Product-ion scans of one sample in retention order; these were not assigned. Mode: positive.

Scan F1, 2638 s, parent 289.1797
| m/z | rel. int. |
|---|---|
| 88.119 | 7 |
| 107.126 | 20 |
| 109.064 | 12 |
| 125.145 | 7 |
| 149.170 | 7 |
| 171.116 | 9 |
| 187.103 | 18 |
| 202.016 | 9 |
| 204.972 | 11 |
| 226.108 | 7 |
| 227.233 | 7 |
| 228.120 | 10 |
| 229.111 | 22 |
| 230.140 | 8 |
| 231.179 | 28 |
| 233.211 | 15 |
| 243.060 | 19 |
| 244.053 | 13 |
| 261.107 | 7 |
| 271.148 | 100 |
| 272.139 | 19 |
| 272.751 | 8 |

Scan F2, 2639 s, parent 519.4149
| m/z | rel. int. |
|---|---|
| 180.959 | 7 |
| 255.318 | 8 |
| 281.031 | 13 |
| 330.994 | 7 |
| 369.208 | 6 |
| 387.126 | 11 |
| 415.175 | 10 |
| 417.459 | 6 |
| 420.389 | 8 |
| 429.165 | 15 |
| 445.362 | 7 |
| 456.330 | 19 |
| 459.455 | 17 |
| 460.495 | 6 |
| 463.473 | 6 |
| 472.203 | 6 |
| 474.350 | 70 |
| 475.166 | 8 |
| 483.367 | 7 |
| 501.385 | 100 |
| 502.282 | 32 |
| 503.205 | 56 |

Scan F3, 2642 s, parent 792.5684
| m/z | rel. int. |
|---|---|
| 437.212 | 13 |
| 575.547 | 100 |
| 605.561 | 5 |
| 606.656 | 8 |
| 607.588 | 43 |
| 651.587 | 7 |
| 774.604 | 3 |

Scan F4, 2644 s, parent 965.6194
| m/z | rel. int. |
|---|---|
| 343.138 | 21 |
| 563.788 | 20 |
| 598.364 | 19 |
| 609.471 | 20 |
| 645.667 | 25 |
| 651.870 | 19 |
| 670.439 | 19 |
| 677.546 | 23 |
| 680.458 | 19 |
| 714.502 | 19 |
| 723.764 | 35 |
| 733.480 | 31 |
| 819.597 | 29 |
| 859.776 | 21 |
| 871.572 | 23 |
| 876.640 | 75 |
| 880.597 | 52 |
| 892.815 | 36 |
| 905.698 | 68 |
| 907.719 | 46 |
| 929.837 | 45 |
| 947.862 | 100 |

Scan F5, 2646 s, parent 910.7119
| m/z | rel. int. |
|---|---|
| 282.984 | 45 |
| 283.962 | 12 |
| 429.227 | 16 |
| 431.100 | 17 |
| 432.223 | 14 |
| 579.373 | 11 |
| 605.567 | 14 |
| 628.614 | 16 |
| 649.569 | 29 |
| 650.576 | 100 |
| 725.700 | 29 |
| 767.471 | 11 |
| 770.568 | 15 |
| 791.639 | 24 |
| 823.609 | 58 |
| 824.578 | 31 |
| 850.433 | 15 |
| 852.708 | 15 |
| 867.821 | 14 |
| 892.665 | 36 |
| 893.769 | 23 |
| 894.642 | 13 |

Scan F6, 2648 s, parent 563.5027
| m/z | rel. int. |
|---|---|
| 123.076 | 3 |
| 137.177 | 3 |
| 149.104 | 3 |
| 151.122 | 3 |
| 233.294 | 4 |
| 239.224 | 11 |
| 251.225 | 19 |
| 253.232 | 3 |
| 265.181 | 3 |
| 274.952 | 4 |
| 307.319 | 4 |
| 401.196 | 3 |
| 423.128 | 29 |
| 424.197 | 3 |
| 475.115 | 3 |
| 476.208 | 3 |
| 489.522 | 5 |
| 503.378 | 5 |
| 518.403 | 5 |
| 528.618 | 3 |
| 545.448 | 14 |
| 563.511 | 100 |

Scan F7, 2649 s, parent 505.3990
| m/z | rel. int. |
|---|---|
| 221.175 | 4 |
| 280.987 | 7 |
| 282.028 | 4 |
| 283.128 | 15 |
| 328.284 | 3 |
| 417.111 | 15 |
| 427.955 | 3 |
| 442.291 | 15 |
| 447.212 | 7 |
| 459.654 | 13 |
| 460.339 | 100 |
| 463.397 | 5 |
| 464.257 | 5 |
| 473.195 | 6 |
| 487.548 | 25 |
| 488.527 | 11 |
| 489.176 | 12 |

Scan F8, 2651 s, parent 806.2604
| m/z | rel. int. |
|---|---|
| 183.998 | 54 |
| 281.028 | 27 |
| 283.079 | 22 |
| 357.132 | 25 |
| 371.181 | 40 |
| 373.169 | 25 |
| 429.181 | 30 |
| 431.200 | 36 |
| 447.221 | 23 |
| 503.205 | 29 |
| 504.191 | 33 |
| 505.162 | 80 |
| 621.670 | 67 |
| 665.659 | 38 |
| 701.563 | 43 |
| 719.661 | 71 |
| 724.612 | 22 |
| 743.257 | 100 |
| 746.544 | 25 |
| 747.584 | 26 |
| 787.593 | 46 |
| 788.543 | 67 |

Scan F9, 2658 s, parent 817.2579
| m/z | rel. int. |
|---|---|
| 125.000 | 3 |
| 184.073 | 100 |
| 185.077 | 9 |
| 195.002 | 3 |
| 198.974 | 28 |
| 235.048 | 5 |

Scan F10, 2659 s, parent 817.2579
| m/z | rel. int. |
|---|---|
| 184.046 | 38 |
| 198.957 | 11 |
| 577.381 | 7 |
| 599.656 | 26 |
| 600.664 | 22 |
| 629.588 | 6 |
| 630.685 | 7 |
| 631.656 | 56 |
| 632.621 | 100 |
| 645.542 | 14 |
| 663.526 | 10 |
| 719.597 | 9 |
| 756.809 | 8 |
| 757.633 | 13 |
| 758.536 | 7 |
| 769.645 | 9 |
| 770.667 | 6 |
| 773.596 | 7 |
| 785.475 | 13 |
| 798.742 | 21 |
| 799.698 | 22 |
| 800.790 | 7 |

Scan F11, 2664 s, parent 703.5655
| m/z | rel. int. |
|---|---|
| 184.037 | 100 |
| 185.014 | 26 |
| 186.102 | 12 |
| 685.579 | 17 |

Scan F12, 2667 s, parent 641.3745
| m/z | rel. int. |
|---|---|
| 194.982 | 100 |
| 341.418 | 4 |
| 355.090 | 4 |
| 385.267 | 4 |
| 455.423 | 5 |
| 456.435 | 9 |
| 495.593 | 8 |
| 517.478 | 52 |
| 523.401 | 4 |
| 565.596 | 5 |
| 577.615 | 9 |
| 578.635 | 16 |
| 581.409 | 6 |
| 582.303 | 4 |
| 583.457 | 13 |
| 585.200 | 5 |
| 595.843 | 8 |
| 596.630 | 14 |
| 610.831 | 4 |
| 622.774 | 9 |
| 623.543 | 22 |
| 624.532 | 6 |

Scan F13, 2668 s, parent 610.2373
| m/z | rel. int. |
|---|---|
| 104.107 | 18 |
| 149.045 | 15 |
| 184.073 | 42 |
| 185.077 | 7 |
| 221.084 | 26 |
| 239.095 | 12 |
| 266.999 | 5 |
| 281.051 | 15 |
| 285.010 | 28 |
| 299.062 | 20 |
| 344.976 | 5 |
| 355.070 | 100 |
| 400.985 | 12 |
| 415.037 | 10 |
| 418.995 | 7 |

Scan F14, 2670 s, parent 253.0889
| m/z | rel. int. |
|---|---|
| 95.111 | 5 |
| 111.113 | 4 |
| 123.054 | 5 |
| 125.042 | 7 |
| 137.082 | 5 |
| 151.070 | 4 |
| 165.110 | 4 |
| 168.964 | 9 |
| 175.049 | 5 |
| 177.151 | 8 |
| 193.028 | 12 |
| 195.038 | 50 |
| 197.090 | 8 |
| 207.202 | 16 |
| 210.924 | 88 |
| 217.182 | 23 |
| 225.155 | 5 |
| 235.110 | 100 |
| 235.767 | 3 |

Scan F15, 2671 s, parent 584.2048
| m/z | rel. int. |
|---|---|
| 237.052 | 16 |
| 238.030 | 8 |
| 239.037 | 14 |
| 373.082 | 5 |
| 534.313 | 7 |
| 535.182 | 100 |
| 535.794 | 5 |

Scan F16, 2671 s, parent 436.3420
| m/z | rel. int. |
|---|---|
| 97.064 | 7 |
| 98.984 | 66 |
| 100.112 | 100 |
| 106.847 | 6 |
| 118.057 | 7 |
| 149.023 | 55 |
| 167.001 | 13 |
| 169.092 | 6 |
| 179.933 | 6 |
| 192.876 | 6 |
| 196.201 | 6 |
| 210.950 | 8 |
| 251.047 | 16 |
| 253.107 | 6 |
| 256.847 | 6 |
| 290.755 | 7 |
| 301.303 | 6 |
| 416.154 | 7 |

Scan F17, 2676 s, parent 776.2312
| m/z | rel. int. |
|---|---|
| 183.993 | 37 |
| 281.008 | 16 |
| 297.109 | 10 |
| 340.895 | 6 |
| 355.033 | 21 |
| 371.085 | 26 |
| 387.205 | 9 |
| 388.901 | 8 |
| 390.305 | 13 |
| 429.045 | 25 |
| 445.086 | 31 |
| 503.100 | 57 |
| 519.178 | 18 |
| 575.579 | 14 |
| 591.641 | 32 |
| 635.579 | 7 |
| 716.631 | 7 |
| 717.588 | 24 |
| 731.717 | 7 |
| 741.155 | 100 |
| 757.599 | 9 |
| 758.619 | 43 |

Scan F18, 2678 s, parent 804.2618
| m/z | rel. int. |
|---|---|
| 183.952 | 26 |
| 281.103 | 28 |
| 341.084 | 14 |
| 355.033 | 40 |
| 371.054 | 48 |
| 387.328 | 14 |
| 388.983 | 11 |
| 418.258 | 24 |
| 429.092 | 52 |
| 444.389 | 16 |
| 445.145 | 60 |
| 503.086 | 100 |
| 519.055 | 30 |
| 605.685 | 19 |
| 619.588 | 85 |
| 663.587 | 35 |
| 717.555 | 8 |
| 741.146 | 46 |
| 745.525 | 32 |
| 759.704 | 8 |
| 785.639 | 22 |
| 786.674 | 53 |

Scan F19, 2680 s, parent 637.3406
| m/z | rel. int. |
|---|---|
| 311.095 | 4 |
| 337.165 | 4 |
| 353.174 | 6 |
| 367.183 | 12 |
| 375.091 | 41 |
| 385.191 | 5 |
| 417.211 | 4 |
| 431.151 | 100 |
| 432.108 | 5 |
| 581.261 | 11 |
| 637.350 | 34 |

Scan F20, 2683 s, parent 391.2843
| m/z | rel. int. |
|---|---|
| 71.085 | 13 |
| 113.039 | 39 |
| 148.922 | 99 |
| 166.937 | 20 |
| 261.041 | 25 |
| 279.106 | 100 |
| 373.316 | 7 |

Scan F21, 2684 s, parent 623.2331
| m/z | rel. int. |
|---|---|
| 253.173 | 15 |
| 313.326 | 36 |
| 336.293 | 13 |
| 367.339 | 21 |
| 371.138 | 13 |
| 372.129 | 34 |
| 417.228 | 16 |
| 445.996 | 26 |
| 504.262 | 14 |
| 511.284 | 14 |
| 559.580 | 29 |
| 560.641 | 20 |
| 563.384 | 18 |
| 564.743 | 14 |
| 565.490 | 15 |
| 566.610 | 17 |
| 567.351 | 100 |
| 577.611 | 45 |
| 578.582 | 39 |
| 604.536 | 29 |
| 605.516 | 56 |
| 606.546 | 21 |

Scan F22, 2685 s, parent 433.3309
| m/z | rel. int. |
|---|---|
| 85.100 | 25 |
| 99.048 | 11 |
| 127.050 | 48 |
| 141.076 | 51 |
| 149.004 | 21 |
| 211.035 | 4 |
| 269.040 | 3 |
| 275.082 | 100 |
| 287.905 | 4 |
| 289.097 | 79 |
| 293.185 | 24 |
| 307.193 | 22 |
| 318.926 | 4 |
| 320.940 | 44 |
| 321.928 | 3 |
| 322.946 | 34 |
| 345.127 | 4 |
| 370.305 | 4 |
| 375.307 | 4 |
| 414.676 | 5 |
| 415.468 | 13 |
| 416.420 | 4 |

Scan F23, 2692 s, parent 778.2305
| m/z | rel. int. |
|---|---|
| 183.971 | 100 |
| 281.087 | 4 |
| 361.302 | 9 |
| 371.045 | 6 |
| 390.328 | 5 |
| 418.346 | 25 |
| 431.137 | 5 |
| 447.140 | 4 |
| 505.097 | 11 |
| 521.258 | 4 |
| 593.675 | 4 |
| 637.579 | 8 |
| 654.726 | 4 |
| 691.525 | 3 |
| 715.410 | 3 |
| 718.555 | 10 |
| 719.584 | 4 |
| 742.359 | 7 |
| 743.172 | 27 |
| 759.498 | 12 |
| 760.567 | 26 |
| 761.682 | 4 |

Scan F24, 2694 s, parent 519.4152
| m/z | rel. int. |
|---|---|
| 255.102 | 8 |
| 281.100 | 14 |
| 289.178 | 9 |
| 295.096 | 9 |
| 302.220 | 10 |
| 325.337 | 12 |
| 393.300 | 8 |
| 415.065 | 18 |
| 445.138 | 11 |
| 459.328 | 21 |
| 461.269 | 17 |
| 463.327 | 8 |
| 474.357 | 53 |
| 477.309 | 8 |
| 491.096 | 7 |
| 496.840 | 9 |
| 500.610 | 55 |
| 501.446 | 100 |
| 502.299 | 16 |
| 503.154 | 34 |
| 510.897 | 8 |
| 519.411 | 54 |

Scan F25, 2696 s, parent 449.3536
| m/z | rel. int. |
|---|---|
| 85.116 | 23 |
| 86.067 | 11 |
| 99.082 | 19 |
| 100.128 | 10 |
| 141.069 | 58 |
| 142.047 | 56 |
| 143.108 | 12 |
| 148.962 | 12 |
| 149.968 | 12 |
| 151.023 | 5 |
| 289.153 | 41 |
| 290.142 | 97 |
| 291.106 | 100 |
| 307.193 | 8 |
| 308.160 | 22 |
| 309.151 | 26 |
| 389.335 | 4 |
| 393.096 | 4 |
| 404.210 | 9 |
| 430.102 | 4 |
| 431.294 | 20 |
| 433.161 | 6 |

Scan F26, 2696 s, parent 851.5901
| m/z | rel. int. |
|---|---|
| 102.055 | 52 |
| 124.937 | 29 |
| 142.948 | 8 |
| 184.073 | 14 |
| 211.970 | 19 |
| 225.986 | 11 |
| 243.996 | 100 |
| 245.000 | 8 |
| 252.000 | 6 |
| 263.895 | 4 |
| 284.027 | 37 |
| 285.032 | 5 |
| 373.211 | 11 |
| 374.216 | 10 |
| 399.222 | 6 |
| 400.231 | 6 |
| 437.200 | 4 |
| 522.255 | 15 |
| 523.255 | 14 |
| 750.451 | 19 |
| 819.474 | 72 |
| 820.475 | 10 |

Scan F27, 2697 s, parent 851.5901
| m/z | rel. int. |
|---|---|
| 324.214 | 31 |
| 385.246 | 16 |
| 496.282 | 5 |
| 566.268 | 24 |
| 607.524 | 100 |
| 806.485 | 30 |

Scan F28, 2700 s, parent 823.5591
| m/z | rel. int. |
|---|---|
| 95.996 | 4 |
| 104.107 | 10 |
| 120.966 | 14 |
| 184.073 | 74 |
| 185.078 | 8 |
| 206.056 | 5 |
| 221.762 | 4 |
| 222.014 | 83 |
| 223.019 | 9 |
| 242.798 | 4 |
| 243.958 | 4 |
| 305.980 | 100 |
| 341.302 | 6 |
| 375.066 | 4 |
| 446.010 | 4 |
| 448.338 | 4 |
| 538.460 | 4 |
| 602.524 | 12 |
| 623.948 | 4 |
| 624.499 | 5 |
| 646.455 | 7 |
| 649.016 | 4 |

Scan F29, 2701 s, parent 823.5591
| m/z | rel. int. |
|---|---|
| 184.051 | 28 |
| 221.992 | 63 |
| 222.914 | 16 |
| 306.040 | 73 |
| 306.991 | 14 |
| 385.373 | 24 |
| 602.646 | 14 |
| 628.857 | 21 |
| 638.574 | 58 |
| 651.609 | 13 |
| 699.390 | 12 |
| 705.628 | 17 |
| 721.401 | 13 |
| 722.533 | 36 |
| 763.790 | 20 |
| 764.620 | 60 |
| 765.805 | 22 |
| 768.660 | 13 |
| 778.511 | 43 |
| 787.615 | 29 |
| 805.552 | 100 |
| 806.750 | 24 |

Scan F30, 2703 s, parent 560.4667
| m/z | rel. int. |
|---|---|
| 141.079 | 5 |
| 311.210 | 5 |
| 337.329 | 5 |
| 367.162 | 7 |
| 376.196 | 5 |
| 379.230 | 6 |
| 404.389 | 5 |
| 420.225 | 11 |
| 422.392 | 7 |
| 430.266 | 10 |
| 437.437 | 6 |
| 461.454 | 100 |
| 462.369 | 6 |
| 479.293 | 20 |
| 497.359 | 26 |
| 500.509 | 14 |
| 502.400 | 12 |
| 503.205 | 6 |
| 515.319 | 52 |
| 525.548 | 6 |
| 542.515 | 47 |
| 543.433 | 26 |

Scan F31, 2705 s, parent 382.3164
| m/z | rel. int. |
|---|---|
| 103.064 | 100 |
| 175.027 | 49 |
| 319.213 | 3 |
| 322.304 | 6 |
| 337.350 | 19 |
| 364.288 | 22 |
| 365.338 | 6 |

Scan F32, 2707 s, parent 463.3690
| m/z | rel. int. |
|---|---|
| 99.099 | 26 |
| 100.131 | 14 |
| 141.092 | 52 |
| 142.103 | 33 |
| 143.134 | 7 |
| 155.124 | 34 |
| 156.139 | 29 |
| 289.137 | 19 |
| 290.161 | 39 |
| 291.111 | 46 |
| 295.017 | 14 |
| 304.183 | 38 |
| 305.133 | 42 |
| 308.166 | 28 |
| 309.178 | 17 |
| 322.185 | 18 |
| 323.241 | 21 |
| 333.080 | 16 |
| 351.177 | 58 |
| 405.097 | 10 |
| 445.482 | 69 |
| 446.181 | 100 |

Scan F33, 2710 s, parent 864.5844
| m/z | rel. int. |
|---|---|
| 258.034 | 15 |
| 324.322 | 7 |
| 601.618 | 24 |
| 607.636 | 36 |
| 653.275 | 8 |
| 657.414 | 17 |
| 678.722 | 9 |
| 679.661 | 100 |
| 723.752 | 16 |
| 724.666 | 28 |
| 763.613 | 20 |
| 766.757 | 10 |
| 777.550 | 26 |
| 779.710 | 8 |
| 801.231 | 32 |
| 801.943 | 7 |
| 804.299 | 8 |
| 806.628 | 8 |
| 819.618 | 9 |
| 832.531 | 36 |
| 846.492 | 29 |
| 847.151 | 10 |

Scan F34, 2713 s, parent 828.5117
| m/z | rel. int. |
|---|---|
| 221.963 | 60 |
| 487.257 | 5 |
| 588.355 | 11 |
| 607.553 | 12 |
| 629.619 | 11 |
| 643.695 | 8 |
| 727.542 | 100 |
| 728.584 | 9 |
| 741.666 | 6 |
| 769.601 | 4 |
| 810.761 | 9 |

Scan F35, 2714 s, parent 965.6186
| m/z | rel. int. |
|---|---|
| 467.234 | 25 |
| 537.297 | 22 |
| 543.368 | 20 |
| 653.490 | 27 |
| 767.722 | 22 |
| 819.541 | 22 |
| 829.500 | 22 |
| 841.457 | 23 |
| 845.717 | 20 |
| 849.567 | 27 |
| 877.808 | 23 |
| 879.324 | 25 |
| 880.611 | 100 |
| 901.757 | 22 |
| 905.602 | 75 |
| 906.579 | 23 |
| 907.618 | 39 |
| 931.685 | 20 |
| 947.151 | 87 |
| 947.914 | 53 |
| 948.820 | 24 |
| 956.624 | 25 |

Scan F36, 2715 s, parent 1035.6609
| m/z | rel. int. |
|---|---|
| 443.252 | 22 |
| 554.358 | 18 |
| 583.450 | 27 |
| 593.408 | 33 |
| 670.449 | 22 |
| 740.566 | 86 |
| 741.196 | 17 |
| 769.721 | 20 |
| 790.692 | 20 |
| 829.234 | 22 |
| 876.650 | 27 |
| 877.575 | 100 |
| 889.614 | 18 |
| 914.580 | 21 |
| 932.563 | 20 |
| 943.649 | 19 |
| 950.696 | 69 |
| 954.927 | 22 |
| 975.481 | 28 |
| 999.085 | 30 |
| 1003.318 | 18 |
| 1017.679 | 31 |

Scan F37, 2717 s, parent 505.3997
| m/z | rel. int. |
|---|---|
| 280.993 | 13 |
| 281.994 | 6 |
| 283.199 | 17 |
| 285.331 | 7 |
| 289.340 | 5 |
| 334.270 | 4 |
| 341.142 | 11 |
| 385.264 | 4 |
| 407.341 | 5 |
| 417.212 | 15 |
| 419.947 | 5 |
| 429.477 | 10 |
| 442.302 | 12 |
| 443.407 | 7 |
| 445.319 | 10 |
| 447.171 | 17 |
| 460.243 | 100 |
| 470.282 | 4 |
| 487.362 | 48 |
| 488.492 | 17 |
| 489.278 | 10 |
| 497.131 | 17 |

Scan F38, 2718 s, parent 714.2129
| m/z | rel. int. |
|---|---|
| 154.888 | 29 |
| 211.005 | 26 |
| 247.288 | 13 |
| 265.184 | 47 |
| 285.232 | 12 |
| 303.235 | 20 |
| 321.240 | 18 |
| 355.016 | 81 |
| 371.032 | 100 |
| 375.273 | 40 |
| 376.255 | 11 |
| 393.228 | 57 |
| 394.290 | 10 |
| 419.246 | 14 |
| 429.166 | 11 |
| 445.200 | 13 |
| 449.268 | 24 |
| 457.269 | 18 |
| 577.524 | 91 |
| 578.607 | 25 |
| 669.316 | 82 |
| 696.476 | 22 |

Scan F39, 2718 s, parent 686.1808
| m/z | rel. int. |
|---|---|
| 149.045 | 14 |
| 184.073 | 5 |
| 221.084 | 9 |
| 223.064 | 23 |
| 225.043 | 15 |
| 239.094 | 5 |
| 266.998 | 5 |
| 281.051 | 21 |
| 285.010 | 31 |
| 299.062 | 25 |
| 341.018 | 16 |
| 342.020 | 7 |
| 343.015 | 10 |
| 355.070 | 100 |
| 356.070 | 4 |
| 357.070 | 7 |
| 359.028 | 28 |
| 360.029 | 8 |
| 361.025 | 17 |
| 429.088 | 11 |
| 430.091 | 3 |
| 431.088 | 8 |

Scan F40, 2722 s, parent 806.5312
| m/z | rel. int. |
|---|---|
| 184.041 | 17 |
| 194.967 | 11 |
| 354.919 | 5 |
| 445.234 | 4 |
| 505.207 | 5 |
| 515.532 | 7 |
| 533.567 | 18 |
| 589.588 | 31 |
| 607.578 | 100 |
| 608.605 | 5 |
| 621.652 | 21 |
| 625.640 | 13 |
| 665.645 | 6 |
| 687.609 | 15 |
| 694.608 | 7 |
| 705.623 | 17 |
| 719.532 | 16 |
| 724.677 | 5 |
| 743.116 | 9 |
| 747.566 | 7 |
| 787.820 | 4 |
| 788.604 | 33 |

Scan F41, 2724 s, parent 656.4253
| m/z | rel. int. |
|---|---|
| 118.050 | 3 |
| 443.177 | 5 |
| 499.239 | 100 |
| 555.302 | 59 |
| 611.364 | 13 |

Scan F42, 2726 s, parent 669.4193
| m/z | rel. int. |
|---|---|
| 431.032 | 29 |
| 432.028 | 70 |
| 474.077 | 13 |
| 484.427 | 13 |
| 503.135 | 17 |
| 504.099 | 43 |
| 505.709 | 10 |
| 521.157 | 10 |
| 522.140 | 24 |
| 545.527 | 13 |
| 563.424 | 24 |
| 564.246 | 100 |
| 571.648 | 29 |
| 588.535 | 11 |
| 606.622 | 15 |
| 611.423 | 36 |
| 613.273 | 85 |
| 623.600 | 16 |
| 624.404 | 46 |
| 639.384 | 10 |
| 651.459 | 36 |
| 652.313 | 11 |

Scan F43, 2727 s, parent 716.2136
| m/z | rel. int. |
|---|---|
| 184.035 | 90 |
| 355.212 | 36 |
| 356.155 | 31 |
| 357.064 | 80 |
| 371.117 | 87 |
| 372.187 | 58 |
| 373.115 | 100 |
| 375.060 | 20 |
| 431.202 | 14 |
| 445.082 | 15 |
| 575.555 | 12 |
| 579.568 | 19 |
| 580.573 | 18 |
| 609.519 | 12 |
| 617.514 | 12 |
| 653.660 | 14 |
| 657.558 | 35 |
| 658.374 | 12 |
| 671.522 | 28 |
| 697.830 | 47 |
| 698.703 | 60 |
| 699.554 | 22 |

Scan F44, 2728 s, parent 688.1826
| m/z | rel. int. |
|---|---|
| 149.044 | 5 |
| 184.073 | 5 |
| 214.212 | 4 |
| 223.063 | 31 |
| 224.064 | 6 |
| 225.044 | 16 |
| 281.051 | 15 |
| 283.049 | 8 |
| 285.010 | 24 |
| 286.010 | 9 |
| 287.008 | 18 |
| 299.062 | 21 |
| 300.062 | 8 |
| 301.058 | 13 |
| 343.017 | 9 |
| 355.070 | 70 |
| 356.070 | 35 |
| 357.067 | 100 |
| 359.030 | 11 |
| 361.025 | 11 |
| 426.663 | 4 |
| 431.086 | 7 |

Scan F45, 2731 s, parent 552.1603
| m/z | rel. int. |
|---|---|
| 237.041 | 100 |
| 503.111 | 22 |
| 534.988 | 23 |

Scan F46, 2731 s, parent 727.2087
| m/z | rel. int. |
|---|---|
| 146.982 | 100 |
| 147.985 | 3 |
| 184.073 | 7 |
| 521.455 | 24 |
| 522.459 | 21 |
| 543.438 | 38 |
| 544.441 | 33 |
| 667.427 | 10 |
| 668.432 | 12 |

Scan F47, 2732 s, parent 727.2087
| m/z | rel. int. |
|---|---|
| 543.452 | 13 |
| 544.487 | 9 |
| 629.578 | 13 |
| 667.455 | 100 |
| 668.475 | 63 |
| 682.470 | 5 |

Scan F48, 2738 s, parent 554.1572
| m/z | rel. int. |
|---|---|
| 237.079 | 100 |
| 238.080 | 30 |
| 239.076 | 58 |
| 255.231 | 3 |
| 311.292 | 3 |
| 387.975 | 3 |
| 499.225 | 3 |

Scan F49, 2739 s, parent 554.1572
| m/z | rel. int. |
|---|---|
| 237.040 | 100 |
| 238.014 | 40 |
| 239.031 | 75 |
| 239.920 | 3 |
| 491.380 | 4 |
| 505.113 | 48 |
| 508.470 | 5 |
| 509.517 | 9 |
| 535.511 | 6 |
| 536.939 | 53 |
| 537.787 | 3 |

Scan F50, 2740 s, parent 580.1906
| m/z | rel. int. |
|---|---|
| 139.062 | 15 |
| 237.042 | 27 |
| 239.194 | 13 |
| 240.209 | 15 |
| 265.234 | 24 |
| 266.286 | 24 |
| 267.270 | 24 |
| 322.278 | 17 |
| 323.304 | 29 |
| 475.687 | 12 |
| 482.392 | 25 |
| 503.174 | 24 |
| 517.416 | 64 |
| 520.416 | 19 |
| 521.354 | 16 |
| 522.463 | 18 |
| 534.742 | 15 |
| 535.420 | 100 |
| 548.531 | 11 |
| 561.578 | 32 |
| 562.400 | 59 |
| 571.559 | 13 |

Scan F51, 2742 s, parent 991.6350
| m/z | rel. int. |
|---|---|
| 598.494 | 11 |
| 710.418 | 13 |
| 727.413 | 11 |
| 729.032 | 14 |
| 740.530 | 21 |
| 769.704 | 11 |
| 819.750 | 16 |
| 833.495 | 15 |
| 843.651 | 13 |
| 850.783 | 10 |
| 851.672 | 22 |
| 906.628 | 63 |
| 930.781 | 20 |
| 931.671 | 32 |
| 933.936 | 19 |
| 944.114 | 47 |
| 944.765 | 100 |
| 946.796 | 20 |
| 947.904 | 11 |
| 959.394 | 12 |
| 973.677 | 33 |
| 974.583 | 12 |

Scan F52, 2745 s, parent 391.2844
| m/z | rel. int. |
|---|---|
| 71.074 | 12 |
| 113.065 | 34 |
| 148.977 | 100 |
| 166.929 | 19 |
| 261.059 | 21 |
| 279.105 | 93 |
| 373.402 | 7 |

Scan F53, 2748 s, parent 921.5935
| m/z | rel. int. |
|---|---|
| 468.399 | 16 |
| 623.549 | 14 |
| 627.746 | 15 |
| 661.591 | 64 |
| 675.561 | 17 |
| 717.824 | 21 |
| 781.403 | 14 |
| 789.808 | 19 |
| 791.643 | 20 |
| 801.516 | 24 |
| 817.652 | 15 |
| 823.878 | 28 |
| 836.640 | 100 |
| 845.419 | 20 |
| 847.516 | 26 |
| 858.766 | 20 |
| 861.727 | 52 |
| 862.441 | 27 |
| 863.702 | 35 |
| 874.719 | 26 |
| 903.626 | 60 |
| 904.468 | 25 |

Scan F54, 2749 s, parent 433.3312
| m/z | rel. int. |
|---|---|
| 99.040 | 11 |
| 127.037 | 57 |
| 141.030 | 58 |
| 148.949 | 20 |
| 208.840 | 3 |
| 210.910 | 6 |
| 269.013 | 4 |
| 275.054 | 100 |
| 289.067 | 94 |
| 293.098 | 21 |
| 307.146 | 18 |
| 318.919 | 3 |
| 320.871 | 44 |
| 321.884 | 3 |
| 322.870 | 31 |
| 323.871 | 4 |
| 345.027 | 4 |
| 370.289 | 5 |
| 373.216 | 3 |
| 375.300 | 3 |
| 415.331 | 14 |
| 416.324 | 5 |

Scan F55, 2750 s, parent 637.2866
| m/z | rel. int. |
|---|---|
| 313.173 | 5 |
| 369.156 | 20 |
| 393.133 | 8 |
| 427.323 | 4 |
| 431.153 | 3 |
| 449.145 | 85 |
| 450.159 | 25 |
| 525.200 | 17 |
| 577.414 | 6 |
| 579.506 | 4 |
| 581.258 | 100 |
| 582.167 | 6 |
| 591.593 | 13 |
| 592.635 | 9 |
| 618.642 | 10 |
| 619.470 | 16 |
| 629.051 | 4 |

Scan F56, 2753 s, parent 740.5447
| m/z | rel. int. |
|---|---|
| 599.628 | 11 |
| 639.411 | 8 |
| 647.491 | 5 |
| 695.492 | 100 |
| 722.537 | 7 |

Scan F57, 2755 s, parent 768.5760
| m/z | rel. int. |
|---|---|
| 95.086 | 4 |
| 109.101 | 4 |
| 184.073 | 4 |
| 198.974 | 30 |
| 239.237 | 9 |
| 313.274 | 16 |
| 551.503 | 100 |

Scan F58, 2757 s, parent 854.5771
| m/z | rel. int. |
|---|---|
| 120.966 | 23 |
| 124.037 | 8 |
| 184.073 | 17 |
| 222.014 | 100 |
| 487.220 | 9 |
| 655.506 | 8 |
| 753.480 | 5 |
| 767.458 | 5 |
| 769.484 | 7 |

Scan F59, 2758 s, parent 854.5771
| m/z | rel. int. |
|---|---|
| 221.964 | 49 |
| 306.078 | 3 |
| 487.287 | 6 |
| 588.427 | 10 |
| 609.704 | 7 |
| 610.603 | 44 |
| 633.650 | 18 |
| 655.605 | 14 |
| 669.622 | 29 |
| 737.681 | 3 |
| 744.630 | 3 |
| 753.583 | 100 |
| 755.563 | 4 |
| 764.353 | 4 |
| 767.587 | 21 |
| 769.646 | 25 |
| 773.546 | 5 |
| 791.610 | 6 |
| 795.622 | 4 |
| 809.649 | 10 |
| 836.755 | 15 |
| 837.759 | 8 |

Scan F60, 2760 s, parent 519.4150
| m/z | rel. int. |
|---|---|
| 163.039 | 8 |
| 164.025 | 7 |
| 184.151 | 8 |
| 281.007 | 28 |
| 297.149 | 31 |
| 392.409 | 13 |
| 393.374 | 10 |
| 415.109 | 24 |
| 416.007 | 13 |
| 429.140 | 9 |
| 443.331 | 14 |
| 456.490 | 10 |
| 459.382 | 14 |
| 461.181 | 13 |
| 462.368 | 8 |
| 473.540 | 15 |
| 474.417 | 69 |
| 483.476 | 9 |
| 500.502 | 9 |
| 501.516 | 100 |
| 502.470 | 12 |
| 503.236 | 12 |

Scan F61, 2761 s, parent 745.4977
| m/z | rel. int. |
|---|---|
| 194.919 | 100 |
| 415.279 | 3 |
| 489.324 | 4 |
| 551.511 | 81 |
| 573.503 | 49 |
| 591.583 | 9 |

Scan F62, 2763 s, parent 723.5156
| m/z | rel. int. |
|---|---|
| 109.102 | 5 |
| 133.099 | 5 |
| 146.982 | 36 |
| 148.997 | 8 |
| 184.073 | 66 |
| 185.076 | 11 |
| 186.075 | 6 |
| 232.029 | 5 |
| 287.030 | 7 |
| 289.820 | 5 |
| 338.700 | 5 |
| 381.074 | 5 |
| 503.377 | 5 |
| 540.473 | 100 |

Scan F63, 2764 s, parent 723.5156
| m/z | rel. int. |
|---|---|
| 184.093 | 4 |
| 364.294 | 8 |
| 365.283 | 10 |
| 540.590 | 5 |
| 552.569 | 12 |
| 597.638 | 14 |
| 625.622 | 4 |
| 660.499 | 6 |
| 664.542 | 100 |
| 665.488 | 5 |
| 705.504 | 10 |
| 706.607 | 5 |

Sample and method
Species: Mus musculus
MS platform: LTQ Orbitrap Velos Pro
Preparation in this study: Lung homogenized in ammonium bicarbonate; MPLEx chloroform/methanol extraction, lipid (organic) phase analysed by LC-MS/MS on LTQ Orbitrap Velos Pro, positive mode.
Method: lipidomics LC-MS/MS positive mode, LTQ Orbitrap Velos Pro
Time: 1 days
Material: lung
Study: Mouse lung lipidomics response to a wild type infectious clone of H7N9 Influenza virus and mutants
